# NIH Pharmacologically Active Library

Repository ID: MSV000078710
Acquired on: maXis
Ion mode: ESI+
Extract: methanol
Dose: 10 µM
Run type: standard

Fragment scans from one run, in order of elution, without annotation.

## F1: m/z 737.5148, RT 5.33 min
219.1160(100)
267.7883(86)
316.8479(65)
342.2280(86)
410.8912(76)
417.1236(51)
433.7404(78)
435.9234(96)
437.1335(55)
437.1751(65)
445.2393(75)
445.9788(65)
455.1631(71)
462.2775(65)
481.1974(73)
484.3285(57)
499.2196(61)
501.2049(65)
576.1064(69)
595.0527(63)
597.2492(84)
634.8024(55)
647.0817(55)
691.9248(57)
692.0505(76)
693.3181(94)
725.5147(65)
729.2776(61)

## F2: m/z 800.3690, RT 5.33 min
139.1227(17)
144.9775(23)
167.1169(100)
168.1115(21)
222.1165(18)
254.1474(28)
255.1573(15)
274.1077(15)
286.0616(18)
315.7258(15)
332.8564(18)
352.9551(14)
371.1619(17)
404.9060(16)
409.2629(15)
431.6580(18)
451.9629(15)
468.1673(15)
483.2647(18)
527.2498(32)
528.9182(16)
529.2387(15)
558.7642(16)
566.7766(15)
618.5850(14)
628.5197(18)
664.8304(14)
800.3688(15)

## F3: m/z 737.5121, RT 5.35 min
128.9521(94)
166.1012(71)
253.1776(75)
274.1112(79)
297.1786(65)
302.9118(71)
316.8871(98)
322.1487(60)
366.1789(60)
369.7600(63)
401.7206(60)
402.1157(69)
403.7776(100)
442.3257(88)
443.7626(60)
449.4027(81)
459.9955(73)
466.2919(65)
467.1991(60)
468.7577(71)
472.8430(67)
551.7767(96)
556.3725(73)
560.9026(92)
574.2404(85)
659.7959(77)
690.1360(71)
725.5366(62)

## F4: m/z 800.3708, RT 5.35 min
112.1112(16)
127.1269(10)
133.1236(11)
139.1226(18)
160.0426(10)
167.1158(100)
185.1280(20)
197.0992(11)
216.9297(9)
245.1042(10)
254.1485(21)
255.1455(16)
275.0874(10)
306.6923(11)
350.8906(11)
388.8567(10)
403.9336(11)
408.8526(10)
414.2367(10)
459.0782(11)
483.0331(10)
483.2469(13)
516.7407(11)
527.2516(33)
528.2522(19)
541.0531(11)
656.8749(10)
669.0765(10)

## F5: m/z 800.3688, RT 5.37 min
98.0951(26)
112.1112(22)
127.1249(28)
138.1838(24)
139.1207(26)
155.0462(23)
167.1186(100)
168.1338(21)
184.1475(31)
192.1487(18)
204.2006(32)
242.1438(28)
254.1505(28)
411.3315(18)
431.6749(20)
437.1909(52)
440.2228(18)
524.2283(23)
527.2343(33)
528.2369(17)
529.2562(17)
581.7625(23)
600.9180(22)
633.2344(20)
651.3674(22)
652.9532(20)
712.0955(24)
737.1033(22)

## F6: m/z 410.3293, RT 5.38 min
76.0398(47)
95.0888(84)
137.0281(78)
143.0930(100)
180.9288(17)
200.1623(48)
201.0559(69)
203.0561(53)
236.9594(84)
243.0334(60)
243.9061(67)
263.1740(57)
266.9554(59)
295.9072(81)
298.8520(21)
310.1492(47)
319.8987(76)
330.8770(53)
341.2276(66)
345.2504(60)
350.1939(72)
357.1294(69)
359.2274(38)
368.2309(28)
394.2562(66)
407.1964(72)
408.3137(38)

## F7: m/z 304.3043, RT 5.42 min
81.8713(26)
91.0549(55)
98.9762(20)
114.9592(18)
121.0908(24)
122.1069(19)
122.1245(27)
124.0478(27)
133.9585(17)
140.9181(26)
147.1013(21)
160.1078(18)
162.1237(17)
172.8896(16)
176.9300(20)
191.0219(18)
194.9646(21)
195.9524(19)
209.1188(18)
212.0010(17)
212.2353(100)
213.2373(45)
224.9644(24)
239.9405(15)
247.0993(22)
248.9612(16)
261.1115(21)
289.0148(22)

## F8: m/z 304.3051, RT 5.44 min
91.0540(100)
91.0910(14)
92.0592(26)
109.0972(16)
122.0234(16)
123.0148(16)
127.0988(16)
130.0302(19)
146.0989(18)
147.1014(15)
152.9322(17)
163.0171(15)
165.0129(16)
179.8195(16)
196.9680(21)
202.0732(16)
206.0792(22)
212.2359(78)
213.2349(17)
214.2471(16)
224.9618(21)
230.0287(16)
233.0997(22)
241.1507(16)
258.8877(16)
276.9757(14)
277.1613(19)
301.8771(16)

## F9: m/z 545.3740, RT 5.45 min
133.0662(31)
192.7810(57)
193.0851(57)
233.1575(41)
246.0712(40)
254.9638(65)
255.1799(50)
261.1117(33)
279.7484(35)
300.8751(48)
336.9361(52)
351.2936(45)
375.9206(42)
410.7828(39)
433.0117(58)
435.8658(36)
437.2146(52)
438.2000(44)
441.3260(41)
443.2305(36)
446.1979(42)
446.7656(55)
489.8813(49)
503.2854(60)
503.3215(78)
503.3823(59)
504.3183(100)
509.9049(39)

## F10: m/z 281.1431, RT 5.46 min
72.9973(32)
103.0538(37)
105.0718(78)
107.0900(22)
133.0111(40)
133.0637(100)
134.0691(34)
138.9546(27)
140.9205(36)
146.0364(39)
149.0243(32)
154.9992(27)
161.1274(35)
169.1134(31)
172.1081(34)
180.9181(24)
190.9230(21)
190.9835(22)
195.1065(33)
210.1239(32)
226.7772(40)
228.1369(19)
229.0969(29)
231.0652(34)
250.8712(27)
272.8902(39)
278.9600(27)
279.0731(19)

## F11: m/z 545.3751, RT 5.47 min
101.0563(65)
153.0553(50)
208.9405(38)
247.9292(68)
256.9443(58)
269.8705(58)
269.9785(44)
279.0432(38)
281.0081(58)
331.2043(38)
336.2386(60)
337.0712(38)
347.0464(58)
349.7770(40)
362.9376(61)
404.8544(38)
406.1329(45)
409.9482(43)
411.2710(38)
435.1680(42)
437.1881(40)
447.3253(37)
464.9951(57)
468.2023(40)
475.4175(51)
503.3257(100)
504.0936(49)
543.3149(43)

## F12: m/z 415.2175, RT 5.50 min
103.0548(34)
107.0859(30)
119.0868(43)
133.0636(100)
134.0714(46)
136.0797(35)
139.0343(35)
143.0882(41)
154.9595(32)
196.1280(41)
207.9835(29)
217.0147(30)
222.9836(34)
233.0446(28)
235.0728(29)
245.0201(37)
251.0224(43)
251.0476(30)
257.9821(36)
273.0414(31)
273.0775(30)
274.1738(30)
277.9204(46)
291.1183(30)
299.0141(30)
321.1529(36)
351.8980(30)
395.0984(37)

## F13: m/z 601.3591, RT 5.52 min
109.0265(14)
147.1738(14)
188.1664(12)
245.0762(9)
252.9813(10)
260.0803(14)
275.8275(12)
277.0949(9)
279.0963(14)
303.0678(13)
317.1529(18)
323.1615(100)
323.2572(11)
324.1642(20)
325.1816(10)
327.0866(10)
335.1649(15)
336.1656(12)
338.1500(9)
339.1718(14)
340.1439(9)
354.1118(11)
365.2275(11)
419.1344(14)
424.2473(9)
436.1524(9)
495.1635(18)
513.3487(10)

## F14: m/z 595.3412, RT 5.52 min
49.9151(24)
134.1106(23)
160.9299(26)
193.0878(21)
263.0513(20)
282.9431(19)
306.1315(19)
315.1535(23)
317.1408(100)
318.1479(21)
319.1487(20)
323.1570(19)
326.6584(21)
335.1534(87)
336.1576(24)
337.1625(21)
339.1462(24)
353.1312(18)
353.1630(45)
376.0247(18)
377.9917(20)
393.2768(23)
399.0724(32)
449.1919(23)
519.3093(27)
523.2263(19)
540.2989(18)
595.3369(38)

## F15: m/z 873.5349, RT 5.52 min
57.0055(26)
137.0607(40)
245.7684(27)
302.0742(27)
312.9807(26)
317.0927(23)
317.1407(42)
317.1884(29)
323.1677(27)
332.0329(27)
335.1555(100)
336.1545(27)
357.1557(25)
382.9765(24)
393.6795(24)
516.1212(23)
523.1534(23)
538.4099(25)
553.1662(30)
562.2563(23)
565.1341(24)
572.3439(26)
575.1137(28)
595.3351(45)
601.6110(37)
635.2493(24)
737.7789(27)
747.2751(29)

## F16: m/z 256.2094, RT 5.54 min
70.0501(16)
84.0065(18)
121.0799(9)
133.0708(14)
140.9205(19)
141.0717(13)
148.1630(14)
156.0756(27)
156.8881(12)
163.1060(20)
170.0968(17)
171.0002(18)
171.1056(100)
172.1107(11)
173.1672(13)
176.0074(13)
184.1082(16)
185.1169(14)
196.9735(12)
198.1176(16)
208.0352(15)
224.1562(10)
254.1984(6)
256.2105(30)

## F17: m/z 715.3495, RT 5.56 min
66.9648(18)
123.9347(12)
127.1224(40)
128.1059(16)
139.1282(14)
140.1324(13)
147.8893(15)
167.1175(100)
167.7983(14)
168.1201(32)
175.1317(14)
223.1857(19)
226.9538(13)
251.1768(13)
267.1117(18)
269.0862(12)
282.1567(20)
310.1595(19)
311.1601(14)
383.2358(12)
387.1042(13)
413.2912(12)
442.2332(64)
443.2379(28)
445.2281(14)
499.7624(15)
546.3666(15)
715.3395(26)

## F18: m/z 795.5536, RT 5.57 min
214.9496(14)
229.1027(13)
254.9826(10)
256.2140(11)
303.9829(10)
391.0024(16)
412.8220(11)
440.9870(13)
448.6771(9)
482.8448(11)
484.8105(11)
514.9684(15)
525.3632(9)
527.9301(12)
541.2380(14)
556.2596(10)
594.1647(10)
621.0080(11)
623.7588(11)
673.2733(9)
686.4232(11)
687.2525(9)
711.8824(9)
715.5779(11)
734.9375(9)
756.9849(14)
774.9749(11)
795.5472(100)

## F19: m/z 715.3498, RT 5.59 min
127.1257(14)
131.0968(17)
139.1260(16)
140.1253(16)
166.0961(20)
167.1185(100)
168.1197(25)
198.8999(13)
212.1605(13)
235.1339(14)
252.1557(13)
267.1180(14)
268.1208(16)
274.1113(14)
308.1335(14)
310.1552(36)
311.1494(18)
312.1644(14)
355.1949(16)
366.2263(20)
369.0945(14)
375.7970(16)
407.9437(16)
412.2846(15)
442.2394(56)
443.2365(34)
491.1153(13)
629.4337(14)

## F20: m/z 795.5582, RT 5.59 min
107.9650(65)
159.1372(60)
251.0981(65)
284.1530(53)
313.1216(85)
324.9268(49)
332.1816(78)
351.8980(73)
355.2587(100)
357.1406(60)
371.2274(49)
377.1486(55)
404.7542(65)
405.8360(51)
420.4352(67)
425.8681(64)
444.7988(64)
499.1444(60)
508.0144(73)
606.0761(55)
629.0243(55)
630.7376(55)
630.8026(82)
680.2169(58)
689.7806(60)
704.7638(67)
757.3851(58)
793.5970(64)

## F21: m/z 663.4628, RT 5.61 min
135.0897(35)
147.9306(26)
228.0709(27)
240.9746(30)
251.0454(37)
301.1411(24)
302.1436(23)
304.3235(31)
323.2180(27)
364.7639(25)
367.8531(28)
383.1322(44)
385.1258(25)
395.3875(26)
407.8757(28)
437.1855(42)
439.2078(59)
440.2158(80)
441.2266(37)
461.9232(24)
492.7976(25)
495.2708(100)
496.2737(60)
497.2879(25)
498.2737(27)
520.8256(26)
551.3284(69)
608.3933(48)

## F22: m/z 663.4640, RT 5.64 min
236.2340(24)
251.0541(21)
266.9393(22)
299.8404(19)
305.1400(19)
307.1039(32)
327.0800(25)
332.1909(22)
369.8101(26)
388.1823(20)
400.6566(21)
407.1926(24)
439.2040(100)
440.2052(20)
453.1703(20)
491.7554(25)
495.2476(51)
495.2780(52)
496.2728(39)
497.2654(34)
505.0226(23)
515.1814(23)
529.1570(20)
546.7069(27)
551.3250(46)
552.3280(25)
607.3978(28)
609.3762(22)

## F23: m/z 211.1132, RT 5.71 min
118.9171(36)
128.0609(41)
130.0619(48)
140.9937(45)
145.0183(44)
168.0847(44)
183.0983(100)
184.0853(39)
196.0945(31)

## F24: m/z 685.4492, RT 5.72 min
66.9111(75)
101.0582(69)
170.0956(84)
271.0061(86)
289.1027(76)
289.1332(69)
305.0737(71)
306.2428(71)
335.8553(82)
347.1723(73)
372.0138(82)
381.2295(73)
386.1847(76)
398.0829(67)
421.0067(76)
421.8687(71)
422.1918(69)
422.4494(76)
431.8154(69)
436.3269(67)
475.1352(69)
498.5576(69)
507.2744(71)
517.1932(100)
558.8069(76)
626.7401(88)
635.7810(84)
683.4376(76)

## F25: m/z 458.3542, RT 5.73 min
73.9253(9)
97.0924(9)
102.0569(29)
102.1054(9)
103.0710(10)
116.0707(26)
140.8733(11)
156.0765(9)
158.0387(9)
158.1194(42)
172.1350(22)
174.0230(10)
174.0762(57)
175.0797(9)
175.8886(9)
176.0840(8)
179.0091(10)
199.1500(9)
230.1379(100)
231.1376(36)
276.7341(9)
286.1987(85)
287.2058(9)
289.2125(9)
290.8552(10)
337.8026(8)
342.2617(69)
343.2694(24)

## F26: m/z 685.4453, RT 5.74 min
117.0924(65)
133.9839(93)
186.8855(100)
189.2136(63)
241.0766(63)
253.8591(61)
316.1225(70)
322.2526(67)
331.1379(68)
343.1975(72)
352.8584(75)
359.1824(82)
360.3262(88)
367.6699(70)
401.2026(74)
413.2513(63)
419.8643(86)
440.2147(70)
444.8285(75)
510.8448(68)
572.3919(79)
607.3512(81)
611.3159(70)
621.4156(67)
624.4060(65)
642.3929(63)
664.1183(77)
683.4395(68)

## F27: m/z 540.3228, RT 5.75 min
207.0799(23)
208.0863(7)
217.0626(8)
219.0791(19)
220.0856(10)
221.0598(9)
221.0963(7)
223.0630(10)
235.0745(51)
236.0833(100)
237.0885(39)
249.0385(18)
251.0504(17)
263.0525(14)
265.0593(8)
267.0455(11)
269.0637(69)
270.0652(14)
272.0786(7)
277.0657(20)
305.0616(47)
306.0667(17)
307.0788(17)
308.0791(8)
323.0732(14)
325.0872(7)
509.2699(23)
510.2705(10)

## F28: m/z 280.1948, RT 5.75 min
66.0122(10)
66.9485(10)
74.0279(10)
95.0713(9)
95.0887(8)
100.0125(10)
110.0949(9)
123.0633(9)
134.0690(10)
136.1116(22)
137.0925(9)
150.0909(16)
151.1042(10)
152.1071(19)
154.0861(9)
156.0267(9)
164.1115(9)
167.0953(19)
167.9041(9)
178.1286(10)
186.0564(9)
194.0781(17)
195.0871(18)
219.1544(9)
224.1274(100)
225.1244(9)
230.9260(9)
238.1250(9)

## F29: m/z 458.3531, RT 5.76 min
66.0914(19)
98.9624(32)
102.0510(46)
107.0529(19)
111.0789(51)
116.0710(17)
123.1141(18)
133.0271(20)
133.9838(16)
142.9977(22)
147.0651(28)
158.1082(19)
169.0796(19)
172.1333(23)
174.0797(55)
175.0817(44)
207.0660(21)
222.0988(21)
230.1376(100)
231.1428(35)
271.9670(25)
286.1960(49)
287.2103(30)
327.0289(24)
329.8676(29)
370.8209(17)
448.5171(17)
456.7486(16)

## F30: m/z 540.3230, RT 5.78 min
207.0790(28)
208.0864(18)
218.0743(15)
219.0804(33)
221.0955(14)
223.0664(11)
235.0743(47)
236.0827(100)
237.0868(39)
238.0964(16)
249.0390(19)
251.0509(13)
263.0524(21)
264.0580(9)
265.0703(14)
267.0487(25)
268.0536(10)
269.0624(97)
270.0653(18)
273.0850(8)
277.0674(36)
278.0730(12)
305.0631(43)
307.0784(14)
323.0744(17)
341.0804(7)
509.2699(18)
510.2724(14)

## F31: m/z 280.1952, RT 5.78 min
92.0623(6)
107.0838(7)
109.0672(14)
109.1013(7)
110.1047(12)
115.0040(7)
134.0967(7)
136.0709(10)
137.0979(6)
146.9927(7)
149.0218(8)
150.0897(49)
151.0917(6)
152.1041(13)
154.0812(10)
178.1216(8)
178.1631(7)
180.0650(7)
194.0802(19)
195.0844(9)
196.1324(7)
209.0756(7)
209.1033(10)
213.2112(7)
224.1270(100)
225.1279(11)
237.1129(7)
280.1939(42)

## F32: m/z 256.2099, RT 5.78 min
102.0691(34)
129.0719(37)
135.1404(27)
145.0926(34)
149.9660(46)
156.0764(39)
157.0850(31)
158.0969(10)
163.1186(26)
171.1041(100)
172.1091(31)
172.1263(37)
184.1069(60)
185.1101(24)
186.9343(28)
189.0574(14)
190.0740(28)
192.0410(26)
198.1221(37)
211.1267(23)
212.1459(27)
217.9304(33)
225.1345(21)
231.1801(31)
235.8669(9)
242.1591(31)
246.0492(32)
254.0491(28)

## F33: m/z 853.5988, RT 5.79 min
153.0650(70)
178.8678(87)
217.0733(87)
217.8893(73)
226.9389(58)
250.9151(58)
279.2491(62)
291.1571(53)
299.1719(73)
354.9886(72)
358.1831(78)
364.8547(65)
383.7791(73)
389.9013(68)
390.1725(65)
407.1890(55)
423.0919(90)
444.0476(75)
444.0812(53)
464.1540(62)
540.2986(58)
668.6955(83)
678.9921(53)
748.2109(58)
808.0262(77)
809.0167(100)
810.0319(60)
847.5867(60)

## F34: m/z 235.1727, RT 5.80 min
86.8839(13)
95.0481(39)
104.9588(16)
106.9748(20)
107.0510(15)
108.0955(16)
114.9530(19)
115.0576(17)
122.0719(15)
123.0421(25)
133.0618(18)
135.0311(19)
135.0805(14)
147.0774(13)
147.1257(15)
149.0633(17)
152.9225(20)
157.0479(19)
163.0325(14)
163.0783(16)
166.9773(20)
177.0928(17)
179.1051(100)
185.8694(16)
187.1034(21)
205.1234(17)
219.1330(24)
230.9929(16)

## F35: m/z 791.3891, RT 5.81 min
197.2252(10)
273.1075(9)
304.9212(10)
307.1809(11)
307.8860(7)
319.1769(8)
321.3960(7)
330.8159(7)
336.9218(8)
359.0054(7)
376.2722(7)
380.4495(7)
392.3385(7)
407.1826(100)
408.1131(7)
408.1808(30)
409.1932(7)
409.2049(8)
409.2437(7)
409.3082(9)
423.2809(7)
458.1754(7)
465.1501(8)
492.4401(9)
524.6118(7)
541.9432(7)
559.0854(6)
662.8679(10)

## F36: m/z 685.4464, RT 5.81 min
132.8988(54)
155.0390(58)
182.0122(51)
185.1282(88)
201.8415(55)
239.0261(69)
245.0859(54)
250.1752(62)
250.9471(57)
293.0046(82)
300.9410(63)
304.0495(57)
305.1020(57)
315.1857(51)
359.3977(68)
374.9684(75)
376.2336(54)
376.2607(62)
386.1501(69)
398.2066(55)
407.1584(54)
407.1879(100)
419.7627(51)
420.9951(60)
482.3649(68)
489.0408(55)
534.4494(69)
605.9202(58)

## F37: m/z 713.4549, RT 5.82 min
111.0371(12)
173.0862(13)
200.0978(9)
217.1206(11)
236.9230(8)
244.1209(11)
248.0925(9)
262.1099(9)
297.1688(9)
317.1604(12)
339.1466(8)
347.1655(10)
407.1783(30)
433.2773(8)
436.0865(10)
440.9001(10)
463.2890(11)
488.2885(10)
494.8014(10)
498.8562(11)
511.7723(8)
544.1648(9)
553.9911(9)
605.9545(10)
677.0499(11)
711.2893(10)
711.4327(12)
713.4450(100)

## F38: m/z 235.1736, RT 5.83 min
91.0569(14)
95.0496(13)
102.0994(13)
102.9196(14)
103.0529(11)
107.0492(34)
108.0583(12)
109.0557(12)
115.0063(13)
115.0521(20)
119.0432(12)
119.0855(11)
121.0680(12)
122.9707(11)
123.0462(19)
131.0842(12)
135.0457(16)
135.0797(22)
147.0795(15)
163.0724(17)
164.0838(12)
177.1301(12)
179.1070(100)
179.1424(12)
180.1077(28)
180.1275(11)
199.0490(11)
219.1353(18)

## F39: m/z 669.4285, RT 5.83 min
113.0511(74)
133.0663(73)
139.0767(61)
165.8578(73)
184.1044(65)
187.9810(63)
215.0784(61)
243.1217(69)
245.0952(65)
249.1877(69)
254.8972(63)
262.0969(60)
271.1514(69)
274.9393(66)
307.1460(65)
311.1599(73)
340.1552(68)
356.9154(68)
361.1883(69)
405.2032(60)
431.2330(63)
435.2348(74)
438.2128(65)
521.5983(100)
552.7316(65)
626.4420(94)
651.8864(60)
666.7473(65)

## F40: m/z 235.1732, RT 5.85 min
87.8792(43)
95.0500(44)
105.0669(100)
109.0619(39)
119.0996(66)
120.0878(33)
122.0719(23)
124.1632(34)
129.0744(38)
133.0663(38)
134.1015(32)
135.0759(51)
137.0958(50)
149.1362(48)
150.9500(24)
151.0650(39)
159.1148(12)
163.0782(34)
170.9249(43)
177.1262(36)
179.1070(99)
180.1160(51)
192.0192(46)
192.0854(50)
220.0631(39)
220.1429(40)

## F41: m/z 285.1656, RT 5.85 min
68.0146(7)
91.0552(14)
95.0501(36)
96.0520(11)
97.9928(7)
103.0527(8)
104.0615(7)
104.0798(7)
104.8895(8)
105.0696(15)
116.9288(6)
117.0688(11)
118.0744(8)
119.0855(7)
131.0875(8)
133.1031(7)
141.0138(8)
143.0836(8)
146.1144(8)
147.1157(53)
148.1138(10)
155.0266(7)
173.0356(100)
178.1289(8)
185.1190(7)
212.1427(11)
213.1533(8)
230.0988(7)

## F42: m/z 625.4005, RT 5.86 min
126.9711(96)
151.8561(100)
171.0628(88)
182.8885(76)
199.1444(84)
223.9121(65)
230.8809(63)
268.7276(61)
271.1539(61)
271.8918(71)
274.8898(67)
285.9881(94)
287.1774(78)
288.0415(78)
289.0456(67)
299.1964(75)
312.1155(96)
315.1750(78)
337.9198(65)
339.2638(65)
347.9705(59)
357.1373(63)
386.1109(82)
457.8174(59)
547.8619(72)
569.5529(72)
598.2820(67)
604.9846(72)

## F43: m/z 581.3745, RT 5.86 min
111.0392(8)
127.0383(8)
132.9240(7)
142.0594(6)
144.1068(9)
155.0712(9)
199.0967(7)
200.1046(7)
202.9343(8)
228.1281(7)
244.1177(7)
252.0675(8)
271.2260(7)
295.2094(7)
297.1447(7)
302.1471(7)
307.1599(7)
316.9548(7)
324.1205(7)
330.0163(7)
332.1602(7)
404.8147(7)
416.7058(7)
469.2540(12)
517.8594(7)
558.5818(8)
579.1689(7)
581.3696(100)

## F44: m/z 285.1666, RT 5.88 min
62.0378(13)
89.9586(12)
91.0549(11)
95.0479(23)
97.0042(13)
104.0615(12)
105.0710(9)
115.0575(11)
117.0664(14)
118.0831(11)
119.0800(20)
120.0877(12)
131.0914(11)
133.1008(11)
147.1184(20)
162.9892(14)
167.9559(13)
172.0952(12)
173.0387(100)
174.0414(20)
176.8931(14)
185.1243(24)
198.1290(10)
210.1160(10)
213.0923(14)
229.1030(19)
237.8244(13)
283.2146(11)

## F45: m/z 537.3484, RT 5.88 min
116.9590(59)
127.0383(87)
156.0741(47)
164.8775(58)
206.0793(58)
207.2066(64)
208.1818(49)
215.0871(58)
235.0824(53)
235.1311(56)
236.0689(61)
256.1347(55)
265.0664(73)
268.8124(60)
271.1539(58)
283.0639(64)
293.0634(47)
305.0598(51)
325.9360(49)
326.8925(48)
332.1746(58)
343.2492(62)
397.8173(64)
426.1971(52)
436.2567(53)
478.2906(56)
479.2801(100)
496.1479(61)

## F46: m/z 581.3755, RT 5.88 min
155.0662(100)
171.0706(87)
182.0873(80)
227.1191(54)
241.2404(65)
244.1239(74)
251.1740(61)
253.1272(59)
257.1359(57)
259.0800(61)
259.1184(59)
263.8688(52)
288.9305(78)
318.1606(93)
354.1495(80)
358.2024(80)
369.1484(59)
372.1601(63)
383.9511(54)
388.2216(61)
388.8375(81)
469.9138(59)
503.6058(59)
507.1674(93)
514.2559(67)
536.3143(74)
541.3593(76)
579.3412(80)

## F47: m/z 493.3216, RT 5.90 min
113.0552(79)
127.0315(64)
204.0328(81)
210.0956(78)
212.9120(81)
219.0042(90)
224.0817(60)
227.9745(67)
242.1933(95)
246.0805(64)
249.9042(64)
256.0612(67)
283.1641(66)
287.1433(69)
313.7628(71)
318.8565(66)
325.2354(71)
328.8383(55)
342.0552(60)
370.1237(64)
379.8590(55)
382.1939(76)
437.2087(55)
440.6905(83)
446.1724(67)
472.1898(84)
491.2829(100)
491.3138(69)

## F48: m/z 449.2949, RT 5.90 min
44.9773(59)
141.9928(61)
158.9690(74)
171.0939(84)
176.0047(74)
191.9886(82)
193.0435(70)
200.0918(59)
214.0868(72)
215.0927(74)
264.0108(90)
294.0203(75)
297.8069(74)
300.0677(67)
309.2175(62)
309.9704(72)
329.0151(61)
336.1452(59)
351.1218(100)
359.2387(84)
365.1400(59)
372.1060(92)
383.1609(64)
387.1514(79)
394.3708(66)
405.2147(67)
423.1820(59)
446.2481(61)

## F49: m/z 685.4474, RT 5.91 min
136.0745(67)
145.1046(82)
226.9419(65)
230.9562(98)
235.9464(61)
239.8789(86)
257.2154(59)
311.9674(82)
319.7420(71)
350.9130(76)
354.1642(71)
355.9680(69)
359.1896(63)
371.4153(63)
380.2315(100)
407.1722(96)
429.1808(57)
433.2642(65)
440.2394(65)
442.2880(57)
482.1237(94)
502.2440(98)
512.2984(84)
532.2332(59)
552.3519(78)
618.7933(82)
647.6138(59)
683.4077(67)

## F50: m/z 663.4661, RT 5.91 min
234.0882(23)
254.8079(22)
260.1476(21)
291.9320(20)
327.0074(22)
327.0829(35)
378.1851(20)
382.8946(25)
383.1393(50)
384.2862(18)
396.9123(21)
438.1997(18)
439.2005(75)
450.9060(28)
474.2680(21)
487.1537(22)
495.1948(22)
495.2641(100)
497.2715(30)
551.3278(61)
552.3266(20)
553.3551(20)
565.3138(22)
607.3826(42)
608.3223(25)
608.3955(24)
619.4124(18)
661.4540(36)

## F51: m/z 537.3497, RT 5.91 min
170.9975(82)
174.8106(68)
182.0790(68)
192.9993(60)
207.0746(67)
235.0820(67)
236.0787(100)
245.9400(68)
253.1364(100)
268.3326(79)
281.0681(67)
296.0817(75)
297.1032(74)
303.2202(60)
305.0633(75)
307.0758(67)
311.1945(67)
327.1765(70)
366.8534(82)
376.2639(60)
376.9940(68)
389.2415(61)
392.2985(82)
414.3441(89)
425.0511(60)
428.8716(82)
456.2936(65)
509.2789(82)
